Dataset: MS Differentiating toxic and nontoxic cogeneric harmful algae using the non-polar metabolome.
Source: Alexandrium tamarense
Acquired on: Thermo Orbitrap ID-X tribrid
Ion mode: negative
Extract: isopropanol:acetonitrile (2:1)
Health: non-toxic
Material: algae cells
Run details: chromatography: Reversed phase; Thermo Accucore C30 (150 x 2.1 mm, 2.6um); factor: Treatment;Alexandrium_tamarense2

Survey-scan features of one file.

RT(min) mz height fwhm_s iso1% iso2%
2.18 487.020 1.3e5 11 - -
2.18 765.355 1.3e5 4 99 -
2.18 384.320 1.3e5 6 - -
2.18 825.468 1.3e5 3 - -
2.18 548.382 1.2e5 3 - -
2.18 465.359 1.2e5 11 - -
2.18 264.991 1.1e5 4 - -
2.18 495.370 1.0e5 22 - -
2.18 358.994 1.0e5 19 - -
2.19 656.190 5.5e5 4 24 -
2.19 879.478 4.7e5 4 61 -
2.19 1261.381 3.3e5 3 118 57
2.19 562.323 2.5e5 4 - -
2.19 961.517 2.4e5 7 55 -
2.19 724.911 2.2e5 3 - -
2.19 489.302 2.2e5 4 - -
2.19 383.317 2.1e5 6 - -
2.19 759.445 1.3e5 6 - -
2.19 1215.376 1.2e5 2 - -
2.19 583.315 1.1e5 4 - -
2.19 171.834 1.1e5 6 - -
2.19 923.365 1.0e5 2 - -
2.20 721.177 1.9e5 4 69 -
2.20 379.252 1.8e5 3 - -
2.20 1275.361 1.5e5 3 - -
2.20 439.274 1.4e5 4 - -
2.20 497.295 1.2e5 3 - -
2.20 567.426 1.1e5 8 - -
2.21 725.376 6.6e5 4 75 -
2.21 369.207 5.8e5 3 22 -
2.21 881.494 4.5e5 3 46 -
2.21 1009.529 4.3e5 6 29 -
2.21 301.217 3.7e5 3 - -
2.21 909.409 3.6e5 3 66 -
2.21 1726.068 3.5e5 4 87 43
2.21 847.452 2.9e5 4 76 -
2.21 401.143 2.2e5 3 - -
2.21 1276.363 2.1e5 3 53 -
2.21 560.380 1.5e5 4 - -
2.21 1681.066 1.3e5 4 - -
2.21 749.431 1.2e5 4 - -
2.21 715.406 1.2e5 6 - -
2.21 1073.736 1.0e5 5 - -
2.22 795.457 4.9e5 4 41 -
2.22 881.449 4.7e5 4 50 38
2.22 703.338 3.1e5 4 54 30
2.22 299.099 3.0e5 19 - -
2.22 489.278 2.8e5 4 - -
2.22 1432.811 2.8e5 3 71 -
2.22 173.435 2.2e5 8 - -
2.22 441.301 2.2e5 4 - -
2.22 423.348 1.7e5 7 - -
2.22 413.339 1.7e5 6 - -
2.22 777.456 1.5e5 5 - -
2.22 691.406 1.3e5 5 - -
2.22 479.375 1.1e5 17 - -
2.23 708.887 6.5e5 3 - -
2.23 172.832 4.3e5 6 - -
2.23 1756.116 4.1e5 3 85 62
2.23 1415.784 3.5e5 4 57 48
2.23 365.236 3.0e5 3 - -
2.23 563.343 2.9e5 3 - -
2.23 667.403 2.9e5 3 65 -
2.23 404.302 2.9e5 3 - -
2.23 355.285 1.6e5 9 - -
2.23 1023.570 1.6e5 3 - -
2.23 718.379 1.6e5 4 - -
2.23 1011.485 1.4e5 3 - -
2.23 594.349 1.3e5 3 - -
2.23 204.989 1.2e5 11 - -
2.23 469.030 1.1e5 25 - -
2.23 1022.567 1.0e5 3 - -
2.24 816.512 6.4e5 4 55 -
2.24 339.232 5.4e5 3 29 -
2.24 893.494 3.0e5 7 41 -
2.24 1710.109 3.0e5 4 104 56
2.24 891.515 2.3e5 4 50 -
2.24 396.116 2.1e5 2 - -
2.24 394.273 1.9e5 2 - -
2.24 406.145 1.7e5 3 - -
2.24 747.289 1.6e5 3 - -
2.24 518.280 1.5e5 2 - -
2.24 667.361 1.3e5 2 - -
2.24 308.998 1.3e5 12 - -
2.24 297.244 1.2e5 4 - -
2.24 658.372 4.9e5 4 31 -
2.24 727.226 3.7e5 4 51 -
2.24 853.478 3.6e5 4 45 60
2.24 277.218 3.6e5 4 - -
2.24 818.543 3.5e5 3 46 -
2.24 740.414 2.1e5 3 - -
2.24 699.195 2.1e5 3 49 -
2.24 926.600 1.9e5 3 - -
2.24 657.404 1.8e5 4 - -
2.24 259.002 1.5e5 14 - -
2.24 839.441 1.4e5 4 - -
2.24 425.270 1.4e5 3 - -
2.24 378.143 1.2e5 4 - -
2.24 218.989 1.0e5 4 - -
2.25 825.443 6.5e5 5 50 -
2.25 467.375 5.8e5 7 29 -
2.25 797.473 3.6e5 4 44 -
2.25 835.477 3.0e5 3 60 76
2.25 912.549 2.7e5 3 - -
2.25 974.585 2.3e5 2 - -
2.25 781.436 2.1e5 7 - -
2.25 685.397 1.8e5 3 - -
2.25 651.484 1.6e5 3 - -
2.25 323.013 1.5e5 10 - -
2.25 724.464 1.2e5 3 - -
2.25 833.426 1.1e5 4 - -
2.26 420.289 6.7e5 4 27 30
2.26 882.574 6.1e5 3 49 -
2.26 713.388 4.2e5 4 - -
2.26 939.536 4.1e5 5 43 -
2.26 915.515 2.8e5 3 58 -
2.26 482.349 2.6e5 3 - -
2.26 641.406 2.4e5 3 - -
2.26 782.470 2.1e5 3 - -
2.26 564.354 1.6e5 3 - -
2.26 913.565 1.3e5 5 - -
2.26 719.438 1.2e5 5 - -
2.26 715.385 1.1e5 3 - -
2.26 800.532 1.0e5 2 - -
2.27 723.417 6.6e5 4 39 10
2.27 629.322 6.0e5 4 31 36
2.27 384.312 4.5e5 4 19 -
2.27 447.308 2.1e5 3 - -
2.27 897.570 1.9e5 5 60 -
2.27 503.317 1.5e5 3 - -
2.27 921.489 1.4e5 7 - -
2.27 478.391 1.2e5 3 - -
2.27 723.208 1.2e5 2 - -
2.28 1335.828 5.1e5 4 87 27
2.28 498.306 3.8e5 3 - -
2.28 552.332 3.0e5 7 - -
2.28 395.317 2.4e5 10 - -
2.28 549.323 2.1e5 3 - -
2.28 702.480 1.8e5 2 - -
2.28 299.259 1.7e5 3 - -
2.28 1033.539 1.7e5 7 59 -
2.28 553.412 1.1e5 14 - -
2.28 622.417 1.1e5 3 - -
2.28 799.464 1.0e5 4 - -
2.28 595.469 1.0e5 2 - -
2.29 839.564 3.1e5 4 54 -
2.29 855.559 2.6e5 4 36 -
2.29 271.228 2.4e5 5 - -
2.29 1025.489 2.3e5 8 - -
2.29 755.382 1.7e5 4 86 -
2.29 672.388 1.6e5 5 - -
2.29 511.329 1.2e5 9 - -
2.30 343.285 4.7e5 5 24 -
2.30 729.491 4.4e5 3 37 -
2.30 596.380 3.4e5 3 - -
2.30 710.358 2.4e5 2 - -
2.30 897.533 2.1e5 4 88 -
2.30 897.445 1.6e5 5 - -
2.30 817.530 1.6e5 3 - -
2.30 888.486 1.4e5 7 - -
2.30 531.319 1.3e5 5 - -
2.30 471.333 1.3e5 3 - -
2.30 668.914 1.2e5 3 - -
2.30 717.424 1.1e5 7 - -
2.31 447.297 5.0e5 4 24 -
2.31 741.354 3.3e5 3 54 -
2.31 630.383 2.9e5 3 - -
2.31 379.234 2.7e5 3 - -
2.31 593.346 2.6e5 4 - -
2.31 377.282 2.2e5 4 - -
2.31 586.351 2.0e5 2 - -
2.31 834.538 1.8e5 3 - -
2.31 816.527 1.6e5 3 - -
2.31 751.443 1.5e5 15 - -
2.31 971.521 1.4e5 3 - -
2.31 653.427 1.4e5 15 - -
2.31 729.354 1.4e5 2 - -
2.31 791.397 1.4e5 6 - -
2.31 651.411 1.3e5 4 - -
2.31 1486.985 1.3e5 3 - -
2.31 819.469 1.2e5 6 - -
2.31 835.488 1.2e5 4 - -
2.31 1665.958 1.2e5 10 - -
2.31 381.019 1.1e5 16 - -
2.31 655.388 1.1e5 9 - -
2.31 907.463 1.1e5 7 - -
2.31 925.521 1.1e5 6 - -
2.31 337.029 1.0e5 23 - -
2.32 962.932 5.9e5 4 18 -
2.32 643.421 4.2e5 4 44 -
2.32 767.462 4.1e5 3 - -
2.32 425.306 4.0e5 3 39 -
2.32 519.370 3.8e5 3 36 -
2.32 589.353 2.9e5 2 - -
2.32 524.360 2.8e5 4 - -
2.32 989.548 2.6e5 5 63 -
2.32 656.333 2.4e5 3 - -
2.32 655.473 2.3e5 3 - -
2.32 449.312 2.0e5 3 - -
2.32 591.357 1.8e5 3 - -
